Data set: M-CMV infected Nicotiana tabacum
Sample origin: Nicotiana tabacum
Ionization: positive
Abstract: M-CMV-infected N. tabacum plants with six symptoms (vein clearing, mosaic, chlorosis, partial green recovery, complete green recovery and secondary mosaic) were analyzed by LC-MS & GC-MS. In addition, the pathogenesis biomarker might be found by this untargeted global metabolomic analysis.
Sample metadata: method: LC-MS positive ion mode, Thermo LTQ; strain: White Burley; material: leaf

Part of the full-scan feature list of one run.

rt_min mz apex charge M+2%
2.81 429.4 1.8e4 - -
2.81 245.2 1.7e4 - -
2.81 286.4 1.6e4 - -
2.81 496.5 1.5e4 - -
2.81 208.1 1.5e4 - -
2.81 236.2 1.2e4 - -
2.81 672.2 1.1e4 - -
2.82 424.2 2.2e4 - -
2.82 347.5 1.4e4 - -
2.82 270.3 8.6e3 - -
2.83 175.2 2.3e4 - -
2.83 173.1 1.5e4 - -
2.83 405.6 1.5e4 - -
2.83 295.2 1.4e4 - -
2.83 328.3 9.2e3 - -
2.84 375.3 2.7e4 1 -
2.84 174.1 2.5e4 - -
2.84 313.5 2.5e4 - -
2.84 271.2 2.2e4 - -
2.84 162.1 1.3e4 - -
2.84 302.2 1.3e4 - -
2.84 335.3 1.1e4 - -
2.84 340.3 5.0e4 1 12
2.84 398.2 4.3e4 1 -
2.84 317.3 3.3e4 - -
2.84 339.3 3.0e4 - -
2.84 403.3 2.2e4 - -
2.84 318.3 1.5e4 - -
2.84 397.5 1.3e4 - -
2.84 314.2 1.1e4 - -
2.85 127.1 1.3e4 - -
2.85 473.3 1.1e4 - -
2.85 297.1 9.4e3 - -
2.86 296.0 1.3e4 - -
2.86 456.2 9.0e3 - -
2.87 416.3 3.0e4 1 -
2.87 219.2 2.3e4 - -
2.88 337.1 1.6e4 - -
2.88 564.1 9.0e3 1 -
2.89 440.2 1.7e4 - -
